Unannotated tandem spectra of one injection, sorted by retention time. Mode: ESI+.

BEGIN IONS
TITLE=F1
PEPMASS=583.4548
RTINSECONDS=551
583.4548 100
581.4142 17
581.9106 6
581.2675 5
117.0909 5
282.2745 5
580.2627 5
175.1320 5
299.2511 4
434.0876 3
562.5051 3
541.4211 3
567.3970 3
470.4276 3
END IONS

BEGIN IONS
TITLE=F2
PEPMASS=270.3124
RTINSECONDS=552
270.3145 100
230.1381 8
231.1291 5
124.0868 4
215.1259 3
END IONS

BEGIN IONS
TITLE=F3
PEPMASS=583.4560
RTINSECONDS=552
583.4567 100
98.9828 15
581.4111 13
299.2540 6
581.2482 5
581.9167 5
339.2835 5
581.2908 4
175.1316 4
300.2704 3
581.5334 3
117.0892 3
580.5567 3
267.1729 2
END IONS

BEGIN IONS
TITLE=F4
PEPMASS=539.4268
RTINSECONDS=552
539.4296 100
282.2787 49
537.5303 37
536.6128 15
98.9842 12
101.0702 11
281.2957 10
299.3071 8
252.2699 7
431.3789 7
480.3422 7
198.9137 6
223.0590 6
126.0627 6
END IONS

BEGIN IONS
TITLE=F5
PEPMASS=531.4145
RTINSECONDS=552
101.0693 100
198.9149 18
180.8978 16
529.3679 14
102.0778 12
511.8218 10
240.8898 10
172.0315 9
204.0432 9
316.8646 8
431.3410 8
149.0162 8
167.0781 8
159.9345 7
END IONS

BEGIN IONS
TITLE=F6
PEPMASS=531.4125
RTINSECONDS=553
101.0703 100
431.3518 10
198.9070 9
267.1646 7
432.3684 7
529.3209 6
215.7641 5
105.0013 5
521.8428 5
529.8853 5
307.7395 4
91.9781 4
117.0950 4
268.2573 4
END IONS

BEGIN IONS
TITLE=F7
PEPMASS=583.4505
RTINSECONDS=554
583.4512 100
581.4161 33
147.0488 20
148.0473 19
339.2910 17
108.0824 15
117.0925 15
98.9822 14
435.3522 13
580.5435 13
431.3531 13
581.9076 13
150.1007 11
564.5013 10
END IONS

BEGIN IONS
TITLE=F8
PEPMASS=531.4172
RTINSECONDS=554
101.0699 100
102.0749 11
431.3476 9
198.9094 8
432.3457 4
513.5340 4
139.9358 4
321.2340 4
98.0705 3
124.0893 3
529.5226 3
98.9844 3
164.9231 3
167.0668 3
END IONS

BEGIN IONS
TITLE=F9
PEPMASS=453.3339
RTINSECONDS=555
453.3342 100
187.0352 46
205.0456 3
188.0389 3
98.9824 2
436.3682 1
435.3449 1
189.0507 1
END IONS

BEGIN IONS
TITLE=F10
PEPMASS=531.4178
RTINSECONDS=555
101.0702 100
431.3497 12
198.9125 7
529.5466 7
529.3847 7
124.0879 6
516.5320 5
529.3132 5
515.5318 5
102.0687 5
255.1409 5
111.0766 4
518.4536 4
525.1854 4
END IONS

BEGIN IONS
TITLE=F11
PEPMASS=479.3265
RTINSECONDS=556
98.9831 100
479.3230 40
267.1686 15
431.3522 14
435.3625 11
116.9946 11
311.1342 10
436.3673 6
167.0694 5
432.3571 4
124.9401 4
268.1722 4
285.1873 3
123.1148 2
END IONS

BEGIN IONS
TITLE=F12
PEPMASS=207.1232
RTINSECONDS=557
207.1206 100
165.1149 68
166.0968 29
83.0581 20
166.1144 15
150.0656 8
85.0402 6
148.0889 6
163.1076 6
178.1309 6
149.0841 6
165.0872 5
190.0870 5
111.0928 4
END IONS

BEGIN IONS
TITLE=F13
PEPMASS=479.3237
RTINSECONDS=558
98.9827 100
479.3210 40
435.3617 19
267.1728 17
116.9934 9
311.1339 6
431.3477 6
432.3619 6
124.9342 5
167.0655 3
85.0983 3
140.0662 3
181.0885 3
133.0887 3
END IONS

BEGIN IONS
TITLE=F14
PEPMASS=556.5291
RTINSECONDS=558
556.5299 100
538.5182 59
124.0867 34
539.5241 21
270.2785 20
252.2667 19
520.5078 10
268.2599 6
123.0914 6
521.5146 5
288.2934 4
284.2954 3
95.0859 3
125.0714 3
END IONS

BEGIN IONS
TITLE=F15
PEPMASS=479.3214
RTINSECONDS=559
98.9832 100
479.3211 60
435.3598 15
267.1737 8
436.3662 8
116.9929 7
431.3472 5
268.1767 4
437.3642 3
311.1376 3
207.0904 3
110.0699 2
432.3605 2
86.1029 2
END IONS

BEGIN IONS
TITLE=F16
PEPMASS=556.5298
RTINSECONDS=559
556.5310 100
538.5192 43
124.0852 37
270.2786 27
539.5258 13
252.2656 10
520.5114 9
125.0827 7
554.4351 6
288.2899 5
540.5275 5
271.2797 4
521.5208 4
286.2719 4
END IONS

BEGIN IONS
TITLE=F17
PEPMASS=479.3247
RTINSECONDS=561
98.9836 100
479.3231 68
267.1684 20
435.3511 14
116.9923 10
436.3655 9
311.1312 7
431.3495 5
432.3557 5
168.0702 4
113.1314 4
167.0683 3
80.9687 3
124.9370 2
END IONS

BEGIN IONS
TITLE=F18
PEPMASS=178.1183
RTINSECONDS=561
119.0508 100
136.0877 63
150.0923 31
151.1258 31
135.1019 29
160.0891 28
133.0387 27
91.0525 25
END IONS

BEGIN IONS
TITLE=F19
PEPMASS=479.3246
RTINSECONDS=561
98.9830 100
479.3236 56
435.3626 18
267.1719 12
116.9940 8
431.3587 6
311.1362 5
436.3677 3
248.9135 2
432.3400 2
432.4543 2
85.1000 2
89.0497 2
150.9339 2
END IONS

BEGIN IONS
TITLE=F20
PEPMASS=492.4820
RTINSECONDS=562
98.9838 100
267.1721 26
435.3584 25
453.3335 22
187.0363 11
236.2340 10
254.2473 9
489.5175 9
492.4814 8
490.4369 6
474.4876 5
116.9940 5
187.0733 5
171.1154 5
END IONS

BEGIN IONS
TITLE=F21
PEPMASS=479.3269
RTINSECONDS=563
98.9832 100
479.3209 75
435.3616 18
267.1752 13
436.3578 8
311.1336 6
116.9917 5
431.3550 4
268.1706 3
124.9403 3
309.9534 2
98.9610 2
476.4895 2
477.2915 2
END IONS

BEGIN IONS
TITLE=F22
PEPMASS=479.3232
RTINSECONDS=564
479.3242 100
98.9831 95
267.1684 14
311.1360 11
435.3601 10
312.1372 7
436.3614 6
228.2296 4
431.3505 4
267.1369 3
268.1758 3
137.0596 3
311.2905 3
167.0697 3
END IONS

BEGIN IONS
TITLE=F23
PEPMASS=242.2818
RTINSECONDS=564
242.2832 100
85.0999 18
122.8875 5
END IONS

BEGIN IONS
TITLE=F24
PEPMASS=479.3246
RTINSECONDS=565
98.9833 100
479.3260 100
435.3623 19
267.1692 11
311.1382 8
116.9947 7
371.0854 6
268.1764 5
433.2596 4
476.4913 4
436.3596 4
137.0570 3
271.2756 3
191.0943 3
END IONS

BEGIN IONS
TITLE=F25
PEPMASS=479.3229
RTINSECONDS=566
479.3232 100
98.9829 85
267.1699 17
311.1349 10
436.3636 9
124.9356 8
435.3546 7
431.3615 5
268.1760 5
116.9924 4
459.2762 3
329.1323 2
329.2072 2
437.3635 2
END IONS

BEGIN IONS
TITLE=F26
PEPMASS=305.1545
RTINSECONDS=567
305.1561 100
212.2336 14
303.1101 12
235.8294 8
120.0798 7
168.0298 6
263.1073 6
303.1421 5
200.8635 4
END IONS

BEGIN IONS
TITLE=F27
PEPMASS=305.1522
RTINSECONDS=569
168.0370 100
91.0535 90
101.0688 76
190.0240 74
246.1304 71
163.0002 62
285.1257 60
203.9730 52
212.2316 52
230.1203 48
264.9725 43
147.0114 40
END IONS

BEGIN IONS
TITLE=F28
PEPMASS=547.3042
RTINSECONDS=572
479.3205 100
545.3663 48
480.3181 27
311.1380 14
111.0539 12
535.8085 10
117.0875 9
435.3560 8
116.1088 8
124.9262 8
211.0437 8
530.5591 7
177.0706 7
544.4886 7
END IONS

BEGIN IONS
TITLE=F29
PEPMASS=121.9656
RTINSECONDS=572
121.9660 100
82.0657 21
END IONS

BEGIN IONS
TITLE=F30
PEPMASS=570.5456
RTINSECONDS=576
570.5468 100
552.5350 45
284.2958 20
553.5360 11
266.2829 9
285.2979 6
534.5237 6
254.2862 3
286.2742 3
554.5508 3
308.2952 3
300.3062 3
535.5396 2
267.2833 2
END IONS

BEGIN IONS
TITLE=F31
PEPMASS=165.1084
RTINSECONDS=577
124.0863 100
165.1112 66
125.0711 16
148.0831 9
123.0918 6
124.1095 5
147.0965 4
82.0241 4
106.0640 4
126.0675 4
127.1505 4
149.0879 4
84.0432 3
END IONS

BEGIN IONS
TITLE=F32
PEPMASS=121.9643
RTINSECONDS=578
121.9646 100
82.0603 28
END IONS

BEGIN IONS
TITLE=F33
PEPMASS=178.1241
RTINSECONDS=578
178.1222 100
119.0475 17
91.0531 14
161.1012 9
92.0578 8
147.0720 7
118.9689 6
END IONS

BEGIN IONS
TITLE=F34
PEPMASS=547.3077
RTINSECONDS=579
479.3240 100
545.3759 25
480.3258 20
547.3130 13
544.4424 7
544.3937 6
544.9081 6
111.0598 6
429.3436 5
223.1809 5
110.0585 4
184.8876 4
376.8773 4
309.1445 4
END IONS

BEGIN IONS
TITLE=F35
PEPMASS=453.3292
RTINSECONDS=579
453.3353 100
187.0343 88
98.9823 32
451.2021 12
267.1717 10
331.1200 8
284.8163 8
451.3894 8
190.0236 7
239.0898 7
441.0052 7
360.8191 6
205.0475 5
151.0091 5
END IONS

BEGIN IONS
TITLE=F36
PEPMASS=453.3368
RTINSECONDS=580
453.3326 100
187.0374 83
188.0392 14
98.9864 11
289.1585 10
98.9658 9
205.0507 9
408.1808 7
215.9450 6
80.9479 4
199.1184 4
167.0982 4
214.0761 4
451.2621 3
END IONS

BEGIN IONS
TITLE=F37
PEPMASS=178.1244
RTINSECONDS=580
178.1204 100
91.0516 14
119.0454 11
95.0610 8
81.0671 7
136.0885 6
139.0864 6
137.0679 6
155.9736 5
162.0762 5
END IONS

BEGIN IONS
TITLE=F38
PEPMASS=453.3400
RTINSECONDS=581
453.3349 100
187.0364 93
98.9825 12
437.3787 7
187.0102 6
95.0846 5
406.3098 4
451.4172 4
242.9322 4
322.9647 4
80.9481 3
242.2802 3
436.3746 3
450.4456 3
END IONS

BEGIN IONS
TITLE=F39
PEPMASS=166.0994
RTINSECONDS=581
166.0966 100
124.0859 54
125.0775 3
125.0918 3
127.0714 2
126.1249 2
148.0376 2
79.0225 2
150.0919 2
83.0600 1
125.0535 1
148.0844 1
123.0436 1
151.0802 1
END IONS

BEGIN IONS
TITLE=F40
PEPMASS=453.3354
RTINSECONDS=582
453.3341 100
187.0357 94
98.9834 23
223.1006 10
451.2035 9
398.4120 8
435.3291 6
207.0251 6
184.2060 6
116.9926 5
282.2807 5
268.1693 5
363.1075 4
205.0443 4
END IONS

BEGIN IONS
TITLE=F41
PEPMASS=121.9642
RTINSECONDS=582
121.9669 100
77.0451 88
END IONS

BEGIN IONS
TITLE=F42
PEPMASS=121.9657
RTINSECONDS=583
122.0956 100
121.9663 69
122.0678 8
END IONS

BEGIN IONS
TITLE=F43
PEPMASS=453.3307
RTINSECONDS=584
453.3336 100
187.0357 56
98.9827 19
189.0397 10
268.1592 6
133.1028 5
450.3222 5
336.1810 4
405.2029 4
158.9661 4
175.0284 4
267.1702 4
435.4060 3
451.2271 3
END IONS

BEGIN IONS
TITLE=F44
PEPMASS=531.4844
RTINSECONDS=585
531.4864 100
101.0695 9
529.5427 8
529.3679 7
190.9803 4
190.0218 4
516.5453 3
233.0190 3
175.1145 2
263.2423 2
298.9618 2
447.2999 2
96.0310 2
119.0883 2
END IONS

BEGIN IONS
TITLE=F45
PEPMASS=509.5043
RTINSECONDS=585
509.5040 100
282.2773 68
254.2464 57
507.3317 46
310.3079 20
284.2801 19
299.2951 15
226.2173 14
506.3577 14
276.9827 11
300.3142 9
234.0283 9
473.4375 8
80.9485 8
END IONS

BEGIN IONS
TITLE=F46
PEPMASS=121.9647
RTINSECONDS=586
121.9642 100
95.0574 20
END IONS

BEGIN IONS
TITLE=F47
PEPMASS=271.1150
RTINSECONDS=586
271.1132 100
85.1008 90
230.1366 76
156.0159 54
269.1821 51
228.2310 38
202.9698 35
226.0610 33
162.1039 32
228.1258 32
254.2506 29
END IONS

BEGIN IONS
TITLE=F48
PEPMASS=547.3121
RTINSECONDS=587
479.3233 100
544.4367 31
480.3283 21
547.3130 20
264.2675 7
145.9554 6
311.1354 6
545.3712 5
523.6920 5
231.9466 5
99.0864 5
543.5493 5
167.0992 5
170.0288 5
END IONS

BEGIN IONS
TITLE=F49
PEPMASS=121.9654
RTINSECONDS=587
121.9659 100
95.0628 15
END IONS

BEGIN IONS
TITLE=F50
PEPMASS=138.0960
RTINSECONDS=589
136.1005 100
85.0404 59
116.9706 49
END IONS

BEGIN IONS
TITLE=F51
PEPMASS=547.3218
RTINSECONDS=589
479.3233 100
547.3163 24
480.3263 21
544.4347 15
311.1364 15
545.4400 14
124.9358 12
545.3676 9
479.2262 8
544.8970 7
545.5627 7
152.0081 7
481.3326 6
312.1597 5
END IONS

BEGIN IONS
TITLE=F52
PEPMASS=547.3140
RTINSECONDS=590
479.3249 100
480.3317 31
545.4039 21
124.9373 8
333.3167 8
311.1350 8
544.5372 8
481.3297 8
544.4305 6
502.0760 6
165.0733 5
175.0730 5
177.0999 5
434.4490 5
END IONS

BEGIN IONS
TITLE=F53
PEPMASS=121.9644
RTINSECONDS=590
121.9639 100
122.0964 15
122.0762 12
121.0635 5
END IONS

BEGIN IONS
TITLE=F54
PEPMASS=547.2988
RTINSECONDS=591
479.3235 100
480.3308 32
544.4319 15
481.3331 8
545.3645 7
311.1378 7
545.4409 7
124.9362 6
87.9723 5
544.3926 5
479.4391 5
526.3942 5
183.1984 5
298.3371 5
END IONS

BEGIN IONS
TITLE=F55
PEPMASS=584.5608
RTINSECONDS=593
584.5621 100
566.5480 53
567.5650 24
582.8724 21
568.5580 18
298.3106 17
280.3025 13
479.3368 13
190.9014 12
582.3622 11
152.0780 11
281.3030 10
324.3020 10
582.4342 9
END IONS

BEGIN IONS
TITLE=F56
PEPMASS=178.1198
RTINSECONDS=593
178.1203 100
119.0456 10
135.0861 7
107.0843 6
135.0117 6
134.0671 5
131.9600 5
137.0966 4
END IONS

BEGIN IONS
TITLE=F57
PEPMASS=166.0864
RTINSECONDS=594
124.0856 100
125.0684 13
125.0853 11
148.0859 8
107.0552 5
149.0835 4
97.0695 3
121.0773 2
83.0594 2
END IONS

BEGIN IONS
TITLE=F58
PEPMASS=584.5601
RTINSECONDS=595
584.5618 100
566.5521 54
298.3117 21
567.5565 14
280.3011 12
268.2619 7
548.5302 6
549.5355 4
273.1917 4
582.3635 4
582.3952 4
568.5493 4
582.9532 3
550.5463 3
END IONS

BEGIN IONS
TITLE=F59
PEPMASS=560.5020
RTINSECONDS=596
560.5040 100
264.2700 26
489.3412 20
126.0678 17
558.4367 13
124.0834 12
519.2616 11
518.9671 11
121.1007 10
454.9424 10
101.0726 9
247.2433 8
138.1333 8
191.0247 8
END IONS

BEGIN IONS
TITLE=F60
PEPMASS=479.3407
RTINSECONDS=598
98.9833 100
311.1334 61
124.9380 60
164.0750 14
435.3669 14
160.9574 12
175.0227 12
275.1295 12
319.1542 12
403.3262 12
216.9218 11
267.1778 11
355.3007 11
90.9746 10
END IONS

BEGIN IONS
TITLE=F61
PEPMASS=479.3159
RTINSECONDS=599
98.9836 100
124.9374 53
435.3573 25
312.1383 17
311.1368 16
90.9756 13
198.2259 10
436.3633 10
267.1653 9
99.1136 9
312.0066 8
342.3091 8
206.8708 8
217.0808 8
END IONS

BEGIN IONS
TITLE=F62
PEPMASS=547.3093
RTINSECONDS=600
479.3241 100
480.3276 21
547.3089 20
545.3875 7
311.1331 6
545.5573 4
544.4360 4
264.2625 4
169.0332 3
479.2799 3
457.3466 3
527.4567 3
478.3560 3
137.1330 3
END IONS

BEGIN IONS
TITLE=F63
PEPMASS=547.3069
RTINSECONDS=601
479.3253 100
480.3275 29
547.3122 28
545.3712 11
481.3265 9
124.9390 8
311.1325 6
544.5617 4
212.2387 4
262.2584 4
168.0403 4
277.0148 4
284.8074 4
545.4170 4
END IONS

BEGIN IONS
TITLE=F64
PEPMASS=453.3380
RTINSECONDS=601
453.3334 100
187.0364 51
249.9806 10
451.2440 10
282.3181 7
316.9762 7
98.9848 6
267.2498 6
450.9976 6
217.0902 5
233.0302 5
122.9771 5
318.9928 5
172.9889 5
END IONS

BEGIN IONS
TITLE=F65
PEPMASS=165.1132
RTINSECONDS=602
124.0858 100
165.1094 83
148.0855 24
123.0883 18
83.0605 6
END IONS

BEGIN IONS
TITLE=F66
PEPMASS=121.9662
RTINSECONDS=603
121.9632 100
96.0770 20
90.9359 19
END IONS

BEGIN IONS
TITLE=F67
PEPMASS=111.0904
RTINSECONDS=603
111.0910 100
90.5054 6
108.5154 5
END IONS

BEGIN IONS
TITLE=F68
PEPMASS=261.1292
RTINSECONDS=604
261.1319 100
125.0286 10
153.0599 8
177.0445 7
259.1059 7
259.2804 6
90.9747 6
177.1339 5
91.9780 5
END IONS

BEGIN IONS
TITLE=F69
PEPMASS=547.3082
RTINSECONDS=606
479.3245 100
480.3246 22
545.3621 10
545.4977 9
276.2681 7
124.9347 6
312.1458 6
531.3922 5
481.3279 5
529.5676 5
311.1288 4
184.8895 4
343.9370 4
504.9915 4
END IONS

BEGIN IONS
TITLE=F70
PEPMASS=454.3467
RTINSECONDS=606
187.0360 100
98.9825 34
392.2374 21
425.0740 13
410.9769 12
116.9919 11
306.9922 10
195.0558 9
218.9228 9
438.2379 9
188.0422 9
372.9497 9
388.0602 8
205.0472 7
END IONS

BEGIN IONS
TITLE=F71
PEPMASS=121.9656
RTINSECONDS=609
121.9639 100
80.9402 5
END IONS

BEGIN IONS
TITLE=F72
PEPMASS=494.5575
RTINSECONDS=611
453.3376 100
187.0340 68
454.3278 63
457.3363 63
163.0001 53
150.0742 52
167.1437 52
474.3721 52
98.9810 45
156.0179 42
267.1725 42
271.1519 42
153.0892 40
269.2983 40
END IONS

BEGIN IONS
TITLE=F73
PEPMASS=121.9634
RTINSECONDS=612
121.9654 100
100.9460 17
END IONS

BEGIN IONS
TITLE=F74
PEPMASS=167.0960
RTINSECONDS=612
124.0869 100
167.0968 15
125.0850 12
109.0033 5
125.0642 4
150.1015 2
END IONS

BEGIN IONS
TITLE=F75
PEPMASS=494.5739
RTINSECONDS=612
90.9767 100
454.3493 65
451.2910 62
89.1131 60
351.0074 58
453.3368 58
158.9602 52
187.0380 52
455.3392 43
361.0051 42
190.0093 40
218.9984 40
182.9968 37
489.1032 37
END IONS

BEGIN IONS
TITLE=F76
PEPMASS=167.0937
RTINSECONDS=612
124.0870 100
167.0949 30
125.0691 18
150.0677 12
97.9229 9
125.0980 8
84.0423 8
125.0470 8
150.0978 7
140.1057 5
END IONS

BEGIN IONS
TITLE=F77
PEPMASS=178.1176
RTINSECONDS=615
119.0494 100
125.8687 45
160.1090 35
163.1067 34
107.0043 29
END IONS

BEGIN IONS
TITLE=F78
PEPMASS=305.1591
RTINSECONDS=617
168.0393 100
91.0501 93
212.2414 73
151.0057 56
190.0217 50
104.0070 48
148.0180 42
155.9638 39
266.1389 38
303.1448 36
92.0573 35
170.0295 32
303.1678 31
191.0119 29
END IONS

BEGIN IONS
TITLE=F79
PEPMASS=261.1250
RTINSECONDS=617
90.9766 100
138.1042 40
109.0747 35
197.1454 35
259.1904 31
189.0963 28
259.1118 28
219.8915 23
END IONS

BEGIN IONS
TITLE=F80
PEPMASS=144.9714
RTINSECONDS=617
121.9652 100
131.9603 31
123.9633 4
104.0447 2
122.9689 2
132.9703 1
102.0686 1
121.9388 1
END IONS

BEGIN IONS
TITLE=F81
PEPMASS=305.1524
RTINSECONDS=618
168.0387 100
151.0132 47
190.0184 47
170.0286 43
87.9764 40
303.1371 38
303.1852 38
91.0504 36
213.2395 32
235.0133 32
104.0112 25
181.0847 25
303.3108 21
215.0082 20
END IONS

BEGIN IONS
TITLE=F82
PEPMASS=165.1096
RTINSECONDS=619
124.0865 100
84.0412 12
125.0819 10
80.0496 6
162.0998 5
123.0897 4
99.8975 4
END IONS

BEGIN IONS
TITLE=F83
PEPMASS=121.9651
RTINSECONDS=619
121.9655 100
103.9535 10
82.0636 8
END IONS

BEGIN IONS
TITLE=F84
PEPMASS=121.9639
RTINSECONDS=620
121.9660 100
103.9538 13
END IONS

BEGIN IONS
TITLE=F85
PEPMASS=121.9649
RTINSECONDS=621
121.9656 100
84.0455 8
118.9862 8
105.0689 6
94.0632 5
END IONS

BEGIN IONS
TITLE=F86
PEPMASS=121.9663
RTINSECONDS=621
121.9650 100
80.9484 14
94.0613 13
END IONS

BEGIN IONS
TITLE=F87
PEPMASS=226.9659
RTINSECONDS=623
90.9759 100
158.9641 38
225.2090 6
184.0221 4
184.2054 4
182.0952 4
91.9761 3
159.0744 3
159.9673 3
169.0969 3
END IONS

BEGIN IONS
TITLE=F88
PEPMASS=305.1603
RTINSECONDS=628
305.1566 100
168.0414 18
212.2395 17
91.0524 13
155.9631 11
261.0112 10
167.0700 9
207.1704 9
170.0314 8
258.0052 7
191.0026 7
151.0108 7
136.0848 7
303.1406 6
END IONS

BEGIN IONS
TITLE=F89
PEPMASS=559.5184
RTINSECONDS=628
559.5187 100
557.5514 3
557.3759 3
226.9621 2
233.0205 2
250.9969 2
233.0638 2
131.0719 2
440.2745 2
203.1540 2
126.0639 2
495.3259 2
458.3305 1
521.2865 1
END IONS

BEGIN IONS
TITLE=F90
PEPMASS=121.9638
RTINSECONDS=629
121.9653 100
95.0599 9
END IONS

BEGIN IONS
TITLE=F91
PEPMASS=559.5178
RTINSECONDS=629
559.5187 100
175.0309 2
126.0712 2
226.9448 1
557.5311 1
133.0862 1
165.0919 1
90.9745 1
123.0493 1
518.9963 1
382.2023 1
556.3557 1
480.9929 1
474.2809 1
END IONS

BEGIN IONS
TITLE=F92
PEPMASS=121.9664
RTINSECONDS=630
121.9650 100
122.0960 36
120.9764 6
122.0596 5
END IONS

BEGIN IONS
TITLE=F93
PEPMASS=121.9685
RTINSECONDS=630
121.9664 100
103.9569 12
END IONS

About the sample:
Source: Homo sapiens
MS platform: maXis
Study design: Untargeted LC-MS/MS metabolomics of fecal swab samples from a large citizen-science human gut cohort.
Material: feces
Clinical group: unhealthy (not otherwise specified)
Extract: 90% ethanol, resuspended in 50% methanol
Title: AmericanGut3K dataset
Accession: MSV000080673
